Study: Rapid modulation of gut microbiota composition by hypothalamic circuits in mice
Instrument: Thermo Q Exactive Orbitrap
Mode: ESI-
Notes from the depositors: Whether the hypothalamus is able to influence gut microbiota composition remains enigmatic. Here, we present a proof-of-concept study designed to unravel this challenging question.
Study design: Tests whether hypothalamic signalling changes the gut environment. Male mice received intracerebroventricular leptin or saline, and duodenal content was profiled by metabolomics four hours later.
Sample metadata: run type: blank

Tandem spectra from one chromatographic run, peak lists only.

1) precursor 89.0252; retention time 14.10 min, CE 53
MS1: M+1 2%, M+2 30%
<pre>
{89.025, 100}
{64.115, 5}
{70.147, 5}
{59.980, 4}
</pre>

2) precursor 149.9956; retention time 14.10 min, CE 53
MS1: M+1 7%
<pre>
{91.989, 100}
{149.996, 64}
{91.994, 53}
{110.151, 44}
{117.980, 44}
{130.867, 44}
{60.001, 42}
</pre>

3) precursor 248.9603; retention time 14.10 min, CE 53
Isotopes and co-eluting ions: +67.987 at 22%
<pre>
{92.921, 100}
{91.991, 96}
{132.134, 71}
{217.810, 63}
{99.104, 57}
{223.821, 52}
</pre>

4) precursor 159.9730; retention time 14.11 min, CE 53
<pre>
{61.988, 100}
{105.589, 4}
{76.626, 3}
{50.072, 3}
</pre>

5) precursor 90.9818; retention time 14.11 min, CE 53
<pre>
{57.789, 100}
</pre>

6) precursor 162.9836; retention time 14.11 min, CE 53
<pre>
{61.989, 100}
{84.921, 31}
{121.106, 28}
</pre>

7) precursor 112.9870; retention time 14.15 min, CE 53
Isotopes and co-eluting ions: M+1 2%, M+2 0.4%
<pre>
{68.996, 100}
{112.987, 4}
</pre>

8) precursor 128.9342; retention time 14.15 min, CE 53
<pre>
{84.944, 100}
{91.989, 16}
{68.931, 10}
{55.011, 10}
{50.035, 8}
</pre>

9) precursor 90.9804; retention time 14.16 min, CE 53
<pre>
{80.759, 100}
{51.812, 83}
</pre>

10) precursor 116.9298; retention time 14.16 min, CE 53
<pre>
{99.927, 100}
{116.930, 43}
{63.181, 14}
{50.282, 14}
</pre>

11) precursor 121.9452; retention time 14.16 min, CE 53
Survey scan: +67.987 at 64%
<pre>
{61.988, 100}
{91.990, 23}
{103.956, 17}
{50.951, 15}
</pre>

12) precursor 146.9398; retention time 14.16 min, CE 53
<pre>
{61.988, 100}
</pre>

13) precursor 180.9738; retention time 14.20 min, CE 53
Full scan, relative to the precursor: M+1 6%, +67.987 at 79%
<pre>
{92.921, 100}
{83.026, 71}
{91.991, 67}
{112.987, 42}
</pre>

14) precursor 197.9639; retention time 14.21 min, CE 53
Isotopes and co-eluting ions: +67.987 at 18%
<pre>
{61.988, 100}
{68.996, 18}
{103.977, 9}
{179.228, 4}
{121.846, 4}
{102.120, 4}
</pre>

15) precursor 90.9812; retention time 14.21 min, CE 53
<pre>
{71.715, 100}
{86.566, 94}
{82.804, 88}
{62.254, 85}
{52.910, 79}
{53.107, 75}
</pre>

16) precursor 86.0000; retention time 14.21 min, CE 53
<pre>
{86.000, 100}
{79.497, 16}
{81.848, 15}
{60.178, 13}
{53.272, 12}
</pre>

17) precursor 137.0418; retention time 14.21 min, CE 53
<pre>
{92.048, 100}
{91.989, 47}
{91.994, 42}
{93.035, 33}
{121.072, 31}
{66.013, 26}
</pre>

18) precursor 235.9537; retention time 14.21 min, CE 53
<pre>
{61.988, 100}
{91.991, 6}
{63.993, 5}
{145.875, 5}
</pre>

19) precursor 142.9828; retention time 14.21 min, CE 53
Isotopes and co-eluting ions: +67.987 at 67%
<pre>
{75.009, 100}
{91.995, 90}
{91.990, 88}
{57.979, 72}
</pre>

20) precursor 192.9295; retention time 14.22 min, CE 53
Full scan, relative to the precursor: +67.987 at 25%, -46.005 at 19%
<pre>
{91.992, 100}
{90.712, 98}
{116.875, 90}
{93.780, 85}
{57.242, 75}
{55.366, 69}
</pre>

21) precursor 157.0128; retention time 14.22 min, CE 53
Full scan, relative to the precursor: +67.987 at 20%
<pre>
{91.991, 100}
{89.025, 92}
{80.960, 61}
{83.978, 60}
{108.904, 59}
</pre>

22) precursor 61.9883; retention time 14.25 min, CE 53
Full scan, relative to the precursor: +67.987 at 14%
<pre>
{61.988, 100}
</pre>

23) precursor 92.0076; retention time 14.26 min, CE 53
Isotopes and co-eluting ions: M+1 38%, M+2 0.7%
<pre>
{68.444, 100}
{64.833, 98}
{62.979, 84}
{64.690, 81}
{54.856, 80}
{66.472, 77}
{54.738, 75}
</pre>

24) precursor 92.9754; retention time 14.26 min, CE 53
<pre>
{65.015, 100}
{62.488, 70}
{53.320, 60}
</pre>

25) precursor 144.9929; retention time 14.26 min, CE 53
<pre>
{80.996, 100}
{91.992, 76}
{85.878, 48}
{78.966, 43}
</pre>

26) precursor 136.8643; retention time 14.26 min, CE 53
<pre>
{136.864, 100}
{93.035, 22}
{92.048, 15}
{111.069, 12}
</pre>

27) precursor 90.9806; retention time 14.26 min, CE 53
<pre>
{62.659, 100}
{83.629, 97}
{81.531, 95}
{75.518, 95}
</pre>

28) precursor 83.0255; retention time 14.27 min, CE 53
<pre>
{83.026, 100}
{71.388, 12}
{65.747, 10}
{58.853, 9}
{54.802, 9}
{53.541, 9}
</pre>

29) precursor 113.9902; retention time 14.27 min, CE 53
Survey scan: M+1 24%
<pre>
{68.996, 100}
{69.999, 95}
{91.993, 44}
{65.036, 26}
</pre>

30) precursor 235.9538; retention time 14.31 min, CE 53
<pre>
{61.988, 100}
</pre>

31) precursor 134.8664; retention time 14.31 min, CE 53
<pre>
{134.867, 100}
{98.922, 5}
{89.025, 4}
{50.013, 4}
</pre>

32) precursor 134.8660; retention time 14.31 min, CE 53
<pre>
{134.867, 100}
{84.090, 5}
{75.951, 4}
{51.053, 4}
</pre>

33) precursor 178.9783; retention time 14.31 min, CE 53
<pre>
{84.991, 100}
{91.989, 12}
{159.890, 9}
{53.935, 7}
{53.976, 7}
</pre>

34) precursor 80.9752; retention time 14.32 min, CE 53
<pre>
{64.001, 100}
</pre>

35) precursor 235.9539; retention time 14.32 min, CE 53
<pre>
{61.988, 100}
{138.910, 7}
{160.201, 6}
{217.057, 6}
{86.961, 5}
</pre>

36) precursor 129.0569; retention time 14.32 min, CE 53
<pre>
{84.944, 100}
{61.988, 18}
{91.993, 13}
{64.975, 12}
{91.068, 11}
{74.104, 11}
</pre>

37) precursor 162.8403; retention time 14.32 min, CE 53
<pre>
{162.840, 100}
{61.988, 99}
{91.992, 63}
{118.993, 63}
{160.058, 39}
</pre>

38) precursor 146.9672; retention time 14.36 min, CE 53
<pre>
{61.988, 100}
</pre>

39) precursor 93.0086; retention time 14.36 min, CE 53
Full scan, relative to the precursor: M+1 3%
<pre>
{93.010, 100}
{65.015, 96}
{83.071, 50}
</pre>

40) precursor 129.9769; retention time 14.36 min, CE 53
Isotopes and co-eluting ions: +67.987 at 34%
<pre>
{61.988, 100}
</pre>

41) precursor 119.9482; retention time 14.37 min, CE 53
<pre>
{61.988, 100}
{72.572, 4}
{112.417, 4}
{73.304, 4}
{52.974, 4}
{50.930, 4}
{53.476, 4}
</pre>

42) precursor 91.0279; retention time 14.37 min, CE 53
<pre>
{86.696, 100}
{65.979, 96}
{83.876, 94}
{73.268, 85}
{64.416, 83}
</pre>

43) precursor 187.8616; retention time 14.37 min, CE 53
<pre>
{61.988, 100}
{141.870, 55}
{159.880, 43}
{91.992, 12}
{177.821, 8}
{79.987, 8}
{80.068, 8}
{71.932, 8}
{149.849, 8}
{65.097, 7}
{55.003, 7}
</pre>

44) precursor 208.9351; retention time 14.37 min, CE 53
<pre>
{68.996, 100}
{154.949, 54}
{190.100, 37}
{180.566, 34}
{60.197, 34}
</pre>

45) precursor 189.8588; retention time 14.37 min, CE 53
<pre>
{61.988, 100}
{143.867, 35}
{161.877, 29}
{91.989, 22}
{189.862, 14}
{102.925, 14}
{103.114, 13}
{80.998, 11}
{54.943, 10}
</pre>

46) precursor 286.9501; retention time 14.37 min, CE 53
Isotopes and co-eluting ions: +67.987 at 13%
<pre>
{68.996, 100}
{214.915, 60}
{112.987, 21}
{91.992, 15}
{154.949, 14}
{183.887, 12}
{132.154, 12}
{216.778, 11}
{102.855, 9}
</pre>

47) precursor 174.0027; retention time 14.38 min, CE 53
<pre>
{61.988, 100}
{155.949, 29}
{137.125, 11}
{62.940, 8}
</pre>

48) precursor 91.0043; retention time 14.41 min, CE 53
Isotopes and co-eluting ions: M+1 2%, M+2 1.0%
<pre>
{53.471, 100}
</pre>

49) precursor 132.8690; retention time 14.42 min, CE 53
<pre>
{132.869, 100}
{68.996, 46}
{91.991, 7}
{66.056, 5}
</pre>

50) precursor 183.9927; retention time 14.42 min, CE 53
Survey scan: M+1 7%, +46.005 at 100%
<pre>
{68.996, 100}
{69.999, 49}
{113.991, 19}
{91.990, 18}
{112.988, 10}
{137.907, 8}
{145.081, 6}
</pre>

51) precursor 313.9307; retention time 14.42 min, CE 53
<pre>
{61.988, 100}
{91.989, 3}
{195.069, 3}
{267.140, 3}
{93.112, 3}
{58.051, 3}
{60.073, 3}
{126.965, 3}
</pre>

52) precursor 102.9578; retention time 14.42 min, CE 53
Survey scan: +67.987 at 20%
<pre>
{61.989, 100}
{91.989, 46}
{95.261, 45}
{99.270, 38}
{69.757, 37}
{51.733, 35}
</pre>

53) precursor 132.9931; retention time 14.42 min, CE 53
<pre>
{68.996, 100}
{90.248, 13}
{110.689, 13}
</pre>

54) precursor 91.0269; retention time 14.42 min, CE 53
<pre>
{59.985, 100}
{60.634, 93}
</pre>

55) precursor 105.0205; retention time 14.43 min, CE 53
<pre>
{59.014, 100}
{91.993, 25}
{69.210, 17}
{67.697, 14}
{57.103, 14}
{66.530, 13}
{75.835, 13}
</pre>

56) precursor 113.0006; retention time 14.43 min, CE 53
<pre>
{68.996, 100}
</pre>

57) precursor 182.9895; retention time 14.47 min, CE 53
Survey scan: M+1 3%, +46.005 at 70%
<pre>
{68.996, 100}
{112.987, 27}
</pre>

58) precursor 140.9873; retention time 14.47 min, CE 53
<pre>
{68.996, 100}
{77.428, 65}
{76.918, 61}
{54.001, 59}
{64.289, 53}
</pre>

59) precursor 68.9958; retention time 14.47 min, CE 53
<pre>
{60.478, 100}
{61.754, 91}
</pre>

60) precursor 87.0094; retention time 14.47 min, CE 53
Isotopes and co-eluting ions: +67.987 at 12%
<pre>
{87.009, 100}
{84.968, 63}
{57.181, 59}
</pre>
